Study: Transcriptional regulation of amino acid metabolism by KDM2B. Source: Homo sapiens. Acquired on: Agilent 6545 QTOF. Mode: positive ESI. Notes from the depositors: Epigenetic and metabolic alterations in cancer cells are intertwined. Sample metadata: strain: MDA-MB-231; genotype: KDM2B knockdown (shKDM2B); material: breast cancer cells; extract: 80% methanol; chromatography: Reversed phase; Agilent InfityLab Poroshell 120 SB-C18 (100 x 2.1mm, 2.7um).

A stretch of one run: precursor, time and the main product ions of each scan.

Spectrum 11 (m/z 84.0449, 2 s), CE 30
# Large (>50%)
84.045
# Medium (10-50%)
56.051
# Small (<10%)
55.055, 56.965, 71.953

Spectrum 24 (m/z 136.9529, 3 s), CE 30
# Large (>50%)
91.055
# Medium (10-50%)
90.948, 106.944, 118.942

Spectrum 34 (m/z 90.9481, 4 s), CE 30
# Large (>50%)
72.082
# Medium (10-50%)
72.938
# Small (<10%)
55.935, 59.031, 70.066, 71.020, 73.085, 74.995

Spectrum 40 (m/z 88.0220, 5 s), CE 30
# Large (>50%)
70.066
# Small (<10%)
56.051, 59.050, 68.050, 69.071, 72.999

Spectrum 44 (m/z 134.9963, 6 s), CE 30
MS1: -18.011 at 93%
# Large (>50%)
91.055, 107.050
# Medium (10-50%)
55.935, 63.894, 84.960, 93.945, 95.050

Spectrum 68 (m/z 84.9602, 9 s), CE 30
# Large (>50%)
56.051
# Medium (10-50%)
84.960
# Small (<10%)
57.034, 68.025, 71.952

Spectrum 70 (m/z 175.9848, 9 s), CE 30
# Large (>50%)
88.022, 130.033
# Medium (10-50%)
114.957, 117.980
# Small (<10%)
62.991, 86.007, 89.025, 90.018, 95.017, 98.984, 115.964, 116.973, 131.036, 132.028, 132.967, 143.959, 161.009, 161.971

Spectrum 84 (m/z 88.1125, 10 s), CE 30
# Large (>50%)
70.066
# Small (<10%)
56.050, 58.066, 68.050, 71.069, 72.045, 72.999

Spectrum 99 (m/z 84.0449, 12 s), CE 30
# Large (>50%)
84.045
# Medium (10-50%)
56.051
# Small (<10%)
55.055, 56.966, 71.952

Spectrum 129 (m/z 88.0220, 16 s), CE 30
# Large (>50%)
70.066
# Small (<10%)
56.051, 58.066, 60.045, 68.050, 69.071, 72.999

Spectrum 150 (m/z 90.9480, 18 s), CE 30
# Large (>50%)
72.082
# Medium (10-50%)
70.066, 72.938
# Small (<10%)
55.935, 57.068, 60.045, 71.930, 73.085

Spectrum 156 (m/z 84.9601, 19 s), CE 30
# Large (>50%)
56.051
# Medium (10-50%)
71.953, 84.960
# Small (<10%)
53.003, 56.966, 67.055, 72.891

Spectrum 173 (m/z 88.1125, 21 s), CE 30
# Large (>50%)
70.066
# Small (<10%)
56.051, 58.066, 60.046, 71.069, 72.045, 72.999

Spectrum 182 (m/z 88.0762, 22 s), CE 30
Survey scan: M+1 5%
# Large (>50%)
88.076
# Medium (10-50%)
70.066
# Small (<10%)
59.050, 72.999

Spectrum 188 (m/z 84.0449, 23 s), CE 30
# Large (>50%)
84.045
# Medium (10-50%)
56.051
# Small (<10%)
55.055, 71.952

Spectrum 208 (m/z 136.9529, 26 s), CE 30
# Large (>50%)
91.055
# Medium (10-50%)
50.056, 63.912, 74.954

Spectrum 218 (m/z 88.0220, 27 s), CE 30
# Large (>50%)
70.066
# Small (<10%)
56.051, 59.050, 69.071, 72.999

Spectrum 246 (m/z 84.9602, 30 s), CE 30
# Large (>50%)
56.051
# Medium (10-50%)
71.953, 84.960
# Small (<10%)
57.034, 67.055, 68.025

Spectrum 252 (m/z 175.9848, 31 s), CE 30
# Large (>50%)
88.022, 130.033
# Medium (10-50%)
114.957, 117.980
# Small (<10%)
62.991, 77.006, 86.007, 89.025, 95.017, 98.985, 115.964, 116.973, 131.036, 132.028, 132.967, 143.959, 161.009, 161.971

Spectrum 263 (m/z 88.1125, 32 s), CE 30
# Large (>50%)
70.066
# Small (<10%)
56.051, 58.066, 59.050, 68.050, 71.069, 72.045, 72.999

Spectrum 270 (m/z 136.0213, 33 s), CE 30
# Large (>50%)
91.055, 107.050
# Medium (10-50%)
55.935, 72.938, 84.960, 90.948, 108.053

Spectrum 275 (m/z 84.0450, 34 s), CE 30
# Large (>50%)
84.045
# Medium (10-50%)
56.051
# Small (<10%)
55.055, 56.966, 67.055, 71.953, 72.085

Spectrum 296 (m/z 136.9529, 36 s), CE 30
# Large (>50%)
91.055
# Medium (10-50%)
83.964, 90.948

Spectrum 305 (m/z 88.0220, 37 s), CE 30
# Large (>50%)
70.066
# Small (<10%)
56.051, 58.066, 68.050, 69.071, 72.999

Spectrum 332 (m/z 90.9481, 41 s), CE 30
# Large (>50%)
72.082
# Medium (10-50%)
72.938
# Small (<10%)
55.935, 60.046, 65.039, 70.066, 73.085, 77.042

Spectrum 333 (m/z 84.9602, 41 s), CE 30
# Large (>50%)
56.051
# Medium (10-50%)
84.960
# Small (<10%)
56.966, 67.055, 68.025, 71.953

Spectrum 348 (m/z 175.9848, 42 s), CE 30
# Large (>50%)
88.022, 130.032
# Small (<10%)
62.991, 77.006, 86.007, 89.025, 90.018, 95.017, 98.984, 114.957, 115.964, 116.973, 117.980, 131.036, 132.028, 132.967, 161.010, 161.970

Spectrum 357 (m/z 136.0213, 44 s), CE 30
# Large (>50%)
136.022
# Medium (10-50%)
91.055
# Small (<10%)
55.935, 72.938, 90.948, 95.049, 107.050, 108.960

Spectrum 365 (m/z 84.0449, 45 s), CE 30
# Large (>50%)
84.045
# Medium (10-50%)
56.051
# Small (<10%)
53.003, 55.055, 56.966, 71.952, 72.086

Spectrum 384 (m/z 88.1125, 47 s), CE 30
# Large (>50%)
70.066
# Small (<10%)
56.051, 58.066, 71.069, 72.045, 72.999

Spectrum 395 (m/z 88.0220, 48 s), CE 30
# Large (>50%)
70.066
# Small (<10%)
56.051, 58.066, 60.046, 69.071, 72.999

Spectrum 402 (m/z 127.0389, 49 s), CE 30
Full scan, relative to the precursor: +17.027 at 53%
# Large (>50%)
127.039
# Medium (10-50%)
82.066, 83.086, 109.029
# Small (<10%)
70.066, 71.050, 72.893, 99.118, 100.076, 116.066

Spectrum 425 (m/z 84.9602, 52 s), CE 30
# Large (>50%)
56.051
# Medium (10-50%)
84.960
# Small (<10%)
53.003, 57.034, 67.055, 68.025, 71.953

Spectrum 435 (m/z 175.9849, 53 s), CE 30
# Large (>50%)
88.022, 130.032
# Small (<10%)
62.991, 77.006, 86.007, 89.025, 90.018, 95.016, 98.984, 114.957, 115.964, 116.973, 117.980, 131.036, 132.967, 143.959, 161.010, 161.971

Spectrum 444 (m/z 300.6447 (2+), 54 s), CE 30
# Large (>50%)
176.091, 263.146, 425.200
# Medium (10-50%)
74.061, 86.061, 98.061, 158.081, 246.120, 407.190
# Small (<10%)
70.066, 85.029, 110.061, 140.071, 177.095, 221.125, 264.149, 408.193, 426.200

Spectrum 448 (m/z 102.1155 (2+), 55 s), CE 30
# Large (>50%)
71.074, 72.082
# Medium (10-50%)
57.058, 58.066, 84.082, 85.089, 112.113
# Small (<10%)
55.055, 57.560, 60.045, 70.066, 71.575, 73.085, 74.097, 84.960, 85.591, 113.116, 129.138

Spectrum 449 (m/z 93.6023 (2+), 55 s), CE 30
# Large (>50%)
57.058, 71.074
# Medium (10-50%)
58.066, 72.082, 84.082, 85.090, 112.113
# Small (<10%)
55.055, 56.051, 57.560, 70.066, 70.478, 71.575, 85.591, 98.097, 113.116, 129.140

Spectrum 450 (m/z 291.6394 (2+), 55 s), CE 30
# Large (>50%)
263.146, 407.191
# Medium (10-50%)
74.061, 86.061, 98.061, 110.061, 158.081, 176.091, 246.120, 256.135, 390.162, 408.190
# Small (<10%)
85.029, 112.077, 140.072, 221.126, 264.149, 365.168

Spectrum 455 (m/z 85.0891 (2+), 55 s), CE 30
# Large (>50%)
57.058, 71.074
# Medium (10-50%)
55.055, 56.051, 70.066, 112.113
# Small (<10%)
53.003, 57.560, 58.066, 67.055, 68.050, 71.575, 71.758, 71.952, 72.082, 82.066, 83.086, 113.116

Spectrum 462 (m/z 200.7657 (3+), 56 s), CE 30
# Large (>50%)
176.091, 263.146
# Medium (10-50%)
74.061, 86.061, 99.044, 101.024, 158.081, 221.126, 246.120, 264.149
# Small (<10%)
71.050, 73.029, 83.014, 85.029, 110.061, 114.055, 132.077, 204.098

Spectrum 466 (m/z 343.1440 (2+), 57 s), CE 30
# Large (>50%)
263.146
# Medium (10-50%)
74.061, 86.061, 158.081, 176.091, 291.142, 510.196
# Small (<10%)
69.543, 85.029, 98.060, 110.061, 140.072, 221.126, 246.120, 264.149, 321.153, 466.205, 511.202

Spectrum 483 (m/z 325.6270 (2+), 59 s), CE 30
# Large (>50%)
74.061, 176.091, 263.146, 371.151
# Medium (10-50%)
98.061, 140.072, 158.081, 173.072, 179.589, 182.066, 185.073, 186.079, 192.079, 195.086, 215.084, 246.120, 303.128, 333.150

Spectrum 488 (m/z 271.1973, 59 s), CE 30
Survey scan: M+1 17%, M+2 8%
# Large (>50%)
271.197
# Small (<10%)
84.960, 157.083, 189.156, 201.158, 212.162, 212.905, 216.951, 224.164, 234.961, 240.916, 241.186, 242.951, 243.203, 244.205, 258.930, 260.959

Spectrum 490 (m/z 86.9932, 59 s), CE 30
# Large (>50%)
68.983, 86.993
# Medium (10-50%)
70.066
# Small (<10%)
58.066

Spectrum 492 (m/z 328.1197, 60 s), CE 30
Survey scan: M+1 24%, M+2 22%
# Large (>50%)
214.139
# Medium (10-50%)
98.984
# Small (<10%)
174.993, 214.917, 215.141, 218.984, 232.927, 250.940, 263.146, 282.897, 299.906, 300.905

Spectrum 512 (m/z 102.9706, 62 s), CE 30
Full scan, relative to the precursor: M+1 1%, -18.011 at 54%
# Large (>50%)
71.074, 84.960
# Medium (10-50%)
57.058, 58.066, 72.082, 84.082, 85.090
# Small (<10%)
69.984, 71.953, 73.085, 74.098, 82.988, 87.995, 88.991, 102.971

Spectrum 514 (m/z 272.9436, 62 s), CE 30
# Large (>50%)
90.978
# Small (<10%)
204.958, 214.937, 240.916, 258.929

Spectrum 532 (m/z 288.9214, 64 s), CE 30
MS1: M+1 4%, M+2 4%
# Large (>50%)
90.978
# Medium (10-50%)
220.936
# Small (<10%)
106.951, 186.913

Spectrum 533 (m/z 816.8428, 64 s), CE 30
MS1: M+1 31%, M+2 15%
# Large (>50%)
226.952, 272.946
# Medium (10-50%)
90.978, 158.963, 340.932
# Small (<10%)
204.958, 227.955, 273.945, 341.937, 362.928, 408.918

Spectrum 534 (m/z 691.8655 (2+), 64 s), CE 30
# Large (>50%)
226.952
# Medium (10-50%)
158.965, 272.946, 362.928, 408.918
# Small (<10%)
204.958, 216.924, 227.954, 242.924, 273.945, 274.941, 288.922, 294.938, 340.931, 409.924, 410.918, 430.911, 476.910

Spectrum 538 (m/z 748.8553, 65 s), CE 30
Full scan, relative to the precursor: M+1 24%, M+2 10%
# Large (>50%)
226.952, 272.946
# Medium (10-50%)
90.978, 158.963
# Small (<10%)
204.958, 227.954, 273.945, 340.932, 341.931, 362.928, 408.918

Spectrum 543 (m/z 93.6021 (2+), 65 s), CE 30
# Large (>50%)
57.058, 71.074
# Medium (10-50%)
58.066, 69.902, 71.575, 72.082, 84.081, 85.089, 112.113
# Small (<10%)
55.055, 56.051, 60.157, 66.432, 70.066, 97.728, 108.533, 160.609

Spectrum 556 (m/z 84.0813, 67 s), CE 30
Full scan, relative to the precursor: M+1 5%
# Large (>50%)
84.082
# Small (<10%)
55.055, 56.051, 56.966, 71.953, 82.066

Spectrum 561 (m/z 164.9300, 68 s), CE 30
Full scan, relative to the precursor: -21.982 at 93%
# Large (>50%)
164.930
# Small (<10%)
62.983

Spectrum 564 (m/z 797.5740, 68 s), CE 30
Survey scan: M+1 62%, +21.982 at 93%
# Large (>50%)
80.949, 96.922, 528.757
# Medium (10-50%)
82.945, 98.920, 112.896, 114.894, 254.822, 256.820, 302.829, 360.787, 444.770, 446.770, 470.796, 550.740, 586.715, 608.696
# Small (<10%)
304.827

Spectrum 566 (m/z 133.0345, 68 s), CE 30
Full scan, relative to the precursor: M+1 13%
# Large (>50%)
51.501, 57.575, 73.674, 86.993, 105.003, 124.124

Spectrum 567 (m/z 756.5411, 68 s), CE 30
# Large (>50%)
80.949, 96.922, 302.828
# Medium (10-50%)
82.945, 98.920, 112.896, 256.820, 258.818, 270.798, 304.827, 360.787, 362.783, 418.745, 420.744, 466.753, 476.703, 478.702, 528.755

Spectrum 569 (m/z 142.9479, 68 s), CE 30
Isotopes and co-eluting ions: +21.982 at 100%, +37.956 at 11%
# Large (>50%)
124.939, 142.949
# Medium (10-50%)
56.647, 56.765, 58.841, 71.450, 76.214, 77.179, 108.847

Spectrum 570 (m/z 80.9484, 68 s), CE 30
# Large (>50%)
80.949
# Small (<10%)
52.438, 57.567, 59.535, 66.572, 72.195, 72.896

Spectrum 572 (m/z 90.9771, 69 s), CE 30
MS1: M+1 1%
# Large (>50%)
64.625, 72.805, 81.611
